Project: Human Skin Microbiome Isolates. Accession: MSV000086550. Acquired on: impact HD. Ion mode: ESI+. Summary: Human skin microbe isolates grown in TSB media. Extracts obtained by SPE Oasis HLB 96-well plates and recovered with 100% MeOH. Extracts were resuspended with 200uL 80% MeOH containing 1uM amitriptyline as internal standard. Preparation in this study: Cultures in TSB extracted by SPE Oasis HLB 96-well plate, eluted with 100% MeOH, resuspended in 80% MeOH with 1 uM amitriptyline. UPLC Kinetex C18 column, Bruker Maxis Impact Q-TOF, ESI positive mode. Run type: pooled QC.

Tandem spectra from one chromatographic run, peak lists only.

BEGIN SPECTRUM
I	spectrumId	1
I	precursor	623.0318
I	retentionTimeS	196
540.0038; I=1000,
623.0313; I=907,
477.9850; I=403,
558.0152; I=333,
393.9642; I=258,
475.9893; I=247,
455.9837; I=224,
413.9707; I=169,
415.9668; I=145,
331.9445; I=140,
351.9512; I=96,
541.0067; I=94,
289.9323; I=80,
457.9792; I=75,
269.9247; I=56,
353.9469; I=55,
373.9571; I=53,
290.9156; I=50,
329.9485; I=49,
333.9405; I=48,
291.9276; I=48,
311.9363; I=46
END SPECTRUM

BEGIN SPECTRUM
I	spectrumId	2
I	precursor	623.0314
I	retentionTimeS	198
540.0032; I=1000,
623.0311; I=895,
477.9843; I=396,
558.0152; I=337,
393.9634; I=256,
475.9897; I=224,
455.9828; I=207,
413.9706; I=162,
415.9660; I=142,
331.9441; I=138,
351.9514; I=96,
541.0065; I=95,
289.9317; I=87,
457.9775; I=67,
269.9240; I=55,
353.9470; I=54,
329.9489; I=50,
287.9359; I=49,
373.9567; I=47,
290.9155; I=46,
333.9394; I=46,
395.9603; I=41
END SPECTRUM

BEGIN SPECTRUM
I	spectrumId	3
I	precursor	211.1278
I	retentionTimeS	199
154.0527; I=1000,
211.1275; I=849,
70.0359; I=762,
138.1051; I=730,
98.0339; I=669,
114.0671; I=350,
183.1320; I=338,
72.0163; I=152,
86.0688; I=148,
127.0644; I=145,
135.0003; I=135,
155.1344; I=128,
153.0450; I=121,
155.0541; I=118,
92.9932; I=101,
122.9996; I=99,
197.1123; I=97,
98.9482; I=80,
166.1023; I=78,
130.9796; I=76,
167.1339; I=76,
110.0370; I=75
END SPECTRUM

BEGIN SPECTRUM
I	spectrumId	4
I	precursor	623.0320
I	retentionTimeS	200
540.0043; I=1000,
623.0322; I=876,
477.9857; I=417,
558.0153; I=332,
393.9645; I=245,
475.9899; I=244,
455.9830; I=220,
413.9706; I=155,
415.9662; I=135,
331.9445; I=129,
351.9520; I=95,
541.0066; I=91,
289.9316; I=75,
457.9798; I=68,
269.9245; I=53,
290.9153; I=51,
353.9475; I=49,
287.9362; I=49,
291.9276; I=49,
333.9413; I=44,
373.9572; I=43,
311.9380; I=43
END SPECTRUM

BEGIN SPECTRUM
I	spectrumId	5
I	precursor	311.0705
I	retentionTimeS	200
156.0562; I=1000,
155.9909; I=381,
108.0195; I=365,
311.0705; I=158,
245.0890; I=132,
92.0229; I=124,
154.0403; I=116,
173.0391; I=104,
218.0070; I=85,
155.0482; I=72,
157.0589; I=59,
230.0640; I=58,
141.0314; I=45,
127.0270; I=39,
109.0227; I=22,
157.0277; I=21,
156.9937; I=21
END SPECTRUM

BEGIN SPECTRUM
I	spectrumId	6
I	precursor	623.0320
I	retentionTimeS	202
540.0039; I=1000,
311.0704; I=959,
623.0315; I=896,
477.9855; I=374,
558.0147; I=308,
475.9896; I=226,
393.9640; I=219,
455.9824; I=194,
413.9708; I=156,
415.9660; I=145,
312.0732; I=130,
331.9442; I=126,
156.0563; I=110,
155.9908; I=102,
351.9515; I=89,
541.0058; I=85,
289.9325; I=82,
457.9784; I=69,
269.9242; I=52,
313.0694; I=52,
373.9578; I=50,
353.9467; I=49
END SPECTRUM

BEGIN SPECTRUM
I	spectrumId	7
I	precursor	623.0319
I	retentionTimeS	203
540.0037; I=1000,
623.0316; I=905,
477.9852; I=373,
558.0146; I=315,
475.9900; I=221,
393.9643; I=211,
455.9828; I=191,
413.9707; I=149,
415.9661; I=123,
331.9442; I=111,
351.9523; I=90,
541.0074; I=90,
457.9778; I=65,
289.9315; I=61,
311.0698; I=52,
353.9466; I=50,
290.9160; I=48,
395.9588; I=47,
329.9492; I=44,
287.9359; I=44,
373.9562; I=40,
125.9685; I=39
END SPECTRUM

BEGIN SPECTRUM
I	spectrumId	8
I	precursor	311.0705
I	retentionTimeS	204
156.0564; I=1000,
108.0194; I=474,
155.9910; I=321,
92.0227; I=179,
154.0406; I=129,
245.0891; I=111,
173.0390; I=106,
311.0696; I=100,
155.0477; I=85,
218.0072; I=73,
157.0594; I=65,
230.0645; I=55,
141.0315; I=49,
127.0273; I=44,
110.0358; I=34,
157.0285; I=33,
109.0221; I=23,
93.0291; I=21
END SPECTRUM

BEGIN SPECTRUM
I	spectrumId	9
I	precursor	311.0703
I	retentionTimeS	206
156.0562; I=1000,
108.0192; I=497,
155.9907; I=400,
92.0227; I=168,
173.0394; I=147,
154.0405; I=128,
245.0889; I=123,
311.0696; I=118,
155.0483; I=71,
157.0582; I=64,
218.0076; I=53,
127.0268; I=48,
230.0635; I=47,
141.0322; I=46,
109.0231; I=33,
238.0715; I=31,
157.0312; I=28,
130.9792; I=25,
124.0272; I=21
END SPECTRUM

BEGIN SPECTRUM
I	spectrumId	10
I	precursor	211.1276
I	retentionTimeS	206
154.0527; I=1000,
138.1058; I=814,
211.1282; I=715,
98.0344; I=714,
70.0356; I=660,
183.1305; I=427,
114.0675; I=411,
86.0692; I=289,
72.0146; I=267,
155.1356; I=209,
127.0645; I=170,
110.0408; I=143,
130.9798; I=137,
148.9916; I=116,
153.0441; I=116,
155.0554; I=95,
92.9931; I=82,
135.0014; I=82,
166.1035; I=79,
122.9990; I=78,
84.0539; I=73,
104.9897; I=67
END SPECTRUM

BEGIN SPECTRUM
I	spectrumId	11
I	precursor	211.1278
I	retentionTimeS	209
154.0530; I=1000,
138.1055; I=986,
98.0340; I=714,
70.0360; I=663,
211.1268; I=622,
183.1312; I=345,
114.0668; I=311,
153.0467; I=241,
86.0700; I=208,
123.0010; I=178,
155.1347; I=126,
112.0032; I=124,
130.9784; I=124,
72.0159; I=120,
104.9871; I=111,
134.9997; I=105,
110.0490; I=104,
155.0591; I=100,
110.0332; I=93,
194.0986; I=85,
209.1098; I=84,
100.0487; I=77
END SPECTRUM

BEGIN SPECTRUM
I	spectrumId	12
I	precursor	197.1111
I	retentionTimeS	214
154.0535; I=1000,
124.0886; I=604,
98.0344; I=490,
70.0358; I=417,
197.1127; I=256,
153.0455; I=226,
169.1129; I=223,
98.9487; I=219,
72.0522; I=161,
150.9470; I=123,
100.0499; I=117,
124.9952; I=113,
132.9350; I=112,
116.9623; I=96,
141.1163; I=86,
70.9289; I=76,
155.0579; I=76,
155.0091; I=65,
110.0436; I=64,
112.0004; I=59,
126.0558; I=56,
137.0499; I=51
END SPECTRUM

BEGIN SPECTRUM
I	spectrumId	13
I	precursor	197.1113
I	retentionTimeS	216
154.0531; I=1000,
70.0351; I=484,
124.0877; I=479,
98.0335; I=404,
197.1115; I=374,
98.9498; I=370,
169.1138; I=288,
153.0442; I=199,
132.9367; I=193,
141.1151; I=168,
124.9953; I=146,
112.0020; I=142,
136.9983; I=125,
150.9481; I=112,
92.9937; I=98,
116.9645; I=94,
72.9081; I=89,
142.9326; I=82,
134.9734; I=78,
137.0516; I=63,
151.1024; I=62,
136.0788; I=61
END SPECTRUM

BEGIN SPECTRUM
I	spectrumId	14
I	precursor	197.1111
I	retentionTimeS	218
154.0531; I=1000,
124.0888; I=552,
98.0336; I=382,
169.1139; I=347,
197.1107; I=298,
153.0443; I=275,
70.0366; I=220,
124.9946; I=186,
98.9497; I=156,
132.9339; I=147,
150.9500; I=115,
72.0508; I=110,
130.9800; I=106,
100.0483; I=102,
116.9639; I=102,
136.9973; I=84,
137.0497; I=78,
92.9933; I=75,
72.9067; I=73,
147.0029; I=66,
138.9941; I=65,
141.1176; I=60
END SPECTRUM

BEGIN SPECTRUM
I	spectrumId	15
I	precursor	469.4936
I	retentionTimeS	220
129.0800; I=1000,
263.1241; I=798,
136.0548; I=646,
226.1388; I=630,
120.0571; I=612,
110.0460; I=546,
130.9799; I=535,
70.0363; I=531,
148.9916; I=507,
231.1116; I=419,
266.1457; I=398,
223.0330; I=376,
217.1184; I=372,
166.9573; I=282,
84.0526; I=276,
169.1144; I=262,
240.1183; I=240,
102.0280; I=237,
264.1277; I=230,
259.0126; I=217,
254.1314; I=207,
166.0680; I=187
END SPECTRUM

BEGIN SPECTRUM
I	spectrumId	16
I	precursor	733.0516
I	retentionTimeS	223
622.0303; I=1000,
377.0072; I=525,
644.0109; I=503,
130.9789; I=325,
148.9918; I=307,
167.0033; I=170,
386.0126; I=107,
602.0203; I=102,
623.0299; I=100,
155.0650; I=70,
645.0131; I=64,
397.0224; I=61,
70.0348; I=56,
223.0330; I=51,
263.1245; I=40,
640.9958; I=40,
127.0632; I=39,
199.0933; I=38,
115.0135; I=37,
207.0943; I=37,
150.9853; I=35,
136.0537; I=32
END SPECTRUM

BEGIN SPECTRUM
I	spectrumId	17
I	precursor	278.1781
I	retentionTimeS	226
191.0680; I=1000,
233.1175; I=860,
218.0934; I=685,
205.0843; I=592,
117.0460; I=591,
105.0448; I=490,
155.0651; I=412,
278.1779; I=398,
91.0274; I=381,
179.0667; I=354,
204.0760; I=317,
203.0688; I=303,
178.0591; I=287,
192.0737; I=239,
129.0470; I=217,
193.0829; I=165,
115.0301; I=125,
234.1210; I=114,
217.0851; I=111,
219.0966; I=100,
141.0481; I=90,
206.0878; I=70
END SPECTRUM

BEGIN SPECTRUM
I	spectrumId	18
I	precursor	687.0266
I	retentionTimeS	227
278.1780; I=1000,
279.1817; I=264,
171.0566; I=115,
263.1252; I=94,
70.0343; I=84,
622.0300; I=77,
84.0539; I=77,
120.0552; I=77,
226.1413; I=70,
227.0906; I=58,
129.0767; I=57,
233.1196; I=57,
377.0050; I=57,
155.0629; I=55,
110.0465; I=54,
280.1847; I=54,
169.0760; I=53,
130.9788; I=52,
148.9917; I=51,
116.0473; I=47,
133.0372; I=47,
127.0605; I=44
END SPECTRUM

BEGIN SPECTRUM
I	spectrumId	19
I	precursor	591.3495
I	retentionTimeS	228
278.1779; I=1000,
279.1814; I=268,
233.1174; I=188,
234.1217; I=41,
117.0452; I=29,
191.0687; I=25
END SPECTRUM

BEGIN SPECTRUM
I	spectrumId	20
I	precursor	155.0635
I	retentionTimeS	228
153.0484; I=1000,
128.0395; I=475,
152.0408; I=472,
155.0630; I=354,
115.0300; I=341,
127.0297; I=181,
129.0456; I=137,
103.0285; I=102,
126.0212; I=80,
102.0005; I=72,
125.0138; I=70,
131.0290; I=69,
145.0409; I=67,
70.0362; I=58,
127.0650; I=58,
132.9363; I=53
END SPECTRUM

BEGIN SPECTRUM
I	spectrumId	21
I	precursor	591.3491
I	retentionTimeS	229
278.1783; I=1000,
279.1818; I=278,
233.1176; I=246,
234.1204; I=39,
117.0454; I=26,
280.1856; I=25,
155.0644; I=25,
191.0674; I=24,
105.0444; I=23,
91.0279; I=20
END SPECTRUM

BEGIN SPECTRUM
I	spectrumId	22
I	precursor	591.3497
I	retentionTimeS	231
278.1778; I=1000,
279.1810; I=268,
233.1181; I=175,
129.0786; I=81,
130.9797; I=70,
148.9903; I=62,
120.0567; I=56,
110.0460; I=53,
171.0578; I=46,
127.0638; I=44,
172.0612; I=44,
86.0683; I=40,
70.0363; I=40,
143.0944; I=37,
136.0510; I=36,
91.0275; I=35,
102.0312; I=34,
155.0627; I=33,
115.0629; I=31,
155.9920; I=31,
280.1843; I=31,
418.0303; I=30
END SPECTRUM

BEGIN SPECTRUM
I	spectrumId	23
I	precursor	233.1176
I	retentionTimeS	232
203.0687; I=1000,
218.0929; I=934,
204.0772; I=685,
191.0674; I=624,
217.0861; I=435,
205.0843; I=369,
91.0277; I=344,
117.0460; I=296,
233.1163; I=287,
105.0451; I=284,
178.0584; I=268,
141.0489; I=228,
155.0654; I=210,
115.0307; I=195,
192.0757; I=184,
129.0467; I=147,
190.0609; I=141,
179.0663; I=135,
130.9813; I=107,
165.0497; I=98,
216.0772; I=97,
128.0396; I=95
END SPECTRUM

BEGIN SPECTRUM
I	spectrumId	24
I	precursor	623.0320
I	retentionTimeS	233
540.0038; I=1000,
623.0320; I=846,
477.9857; I=371,
558.0150; I=339,
393.9642; I=232,
475.9899; I=232,
455.9828; I=203,
413.9708; I=164,
331.9452; I=145,
415.9667; I=134,
351.9515; I=103,
541.0061; I=97,
289.9318; I=76,
457.9793; I=72,
373.9563; I=51,
269.9243; I=49,
125.9685; I=49,
353.9474; I=48,
290.9159; I=48,
287.9361; I=47,
395.9587; I=43,
333.9402; I=42
END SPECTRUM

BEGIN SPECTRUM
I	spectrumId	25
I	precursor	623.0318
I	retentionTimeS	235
540.0037; I=1000,
623.0316; I=854,
477.9855; I=379,
558.0148; I=321,
393.9641; I=233,
475.9896; I=211,
455.9827; I=206,
413.9716; I=150,
415.9658; I=148,
331.9436; I=118,
351.9514; I=97,
541.0059; I=93,
289.9313; I=74,
457.9789; I=65,
333.9408; I=48,
353.9477; I=48,
269.9240; I=48,
329.9481; I=45,
373.9565; I=45,
291.9276; I=42,
395.9592; I=41,
290.9161; I=41
END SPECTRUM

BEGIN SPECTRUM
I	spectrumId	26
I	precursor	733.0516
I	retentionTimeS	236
622.0302; I=1000,
377.0096; I=640,
644.0081; I=569,
130.9788; I=389,
148.9911; I=309,
167.0031; I=192,
623.0316; I=125,
386.0131; I=99,
602.0177; I=83,
645.0148; I=81,
223.0328; I=77,
115.0123; I=74,
150.9873; I=54,
376.7027; I=48,
677.9848; I=47,
100.9673; I=45,
86.0326; I=43,
397.0229; I=42,
189.0674; I=40,
624.0342; I=38,
86.0687; I=36,
199.0877; I=36
END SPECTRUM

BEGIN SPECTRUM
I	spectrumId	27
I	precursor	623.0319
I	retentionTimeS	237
540.0040; I=1000,
623.0314; I=866,
477.9856; I=390,
558.0154; I=315,
393.9639; I=258,
475.9903; I=247,
455.9821; I=218,
413.9702; I=158,
415.9661; I=145,
331.9443; I=127,
351.9510; I=104,
541.0053; I=93,
289.9313; I=76,
457.9775; I=66,
353.9475; I=58,
269.9241; I=57,
287.9351; I=52,
373.9565; I=50,
291.9271; I=49,
290.9160; I=49,
395.9590; I=47,
329.9482; I=45
END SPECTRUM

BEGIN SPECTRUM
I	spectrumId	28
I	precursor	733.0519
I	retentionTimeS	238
622.0292; I=1000,
644.0114; I=587,
377.0110; I=570,
130.9789; I=412,
148.9909; I=307,
167.0026; I=205,
623.0309; I=150,
386.0143; I=109,
602.0272; I=109,
645.0145; I=73,
168.9980; I=73,
640.9989; I=68,
115.0150; I=61,
127.0621; I=60,
397.0210; I=60,
223.0332; I=55,
70.0355; I=54,
263.1275; I=49,
155.0612; I=48,
171.0570; I=44,
143.0959; I=44,
145.0757; I=43
END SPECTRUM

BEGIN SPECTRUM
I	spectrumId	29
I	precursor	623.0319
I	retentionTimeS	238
540.0039; I=1000,
623.0313; I=887,
477.9852; I=390,
558.0149; I=328,
475.9897; I=262,
393.9639; I=247,
455.9827; I=206,
413.9718; I=161,
415.9667; I=149,
331.9448; I=142,
351.9523; I=100,
541.0058; I=100,
289.9324; I=75,
457.9797; I=70,
353.9476; I=56,
373.9583; I=51,
269.9245; I=50,
291.9276; I=47,
395.9604; I=46,
287.9367; I=44,
329.9497; I=44,
125.9683; I=43
END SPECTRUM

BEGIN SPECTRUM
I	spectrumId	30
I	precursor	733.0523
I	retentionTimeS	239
622.0288; I=1000,
644.0091; I=508,
377.0079; I=466,
130.9788; I=387,
148.9922; I=346,
167.0040; I=179,
623.0284; I=160,
602.0203; I=128,
645.0118; I=81,
171.0571; I=70,
150.9897; I=62,
168.9981; I=59,
115.0142; I=56,
386.0187; I=53,
223.0306; I=51,
263.1271; I=50,
640.9858; I=46,
397.0188; I=36,
129.0786; I=35,
697.9825; I=31,
189.0668; I=30,
115.0627; I=28
END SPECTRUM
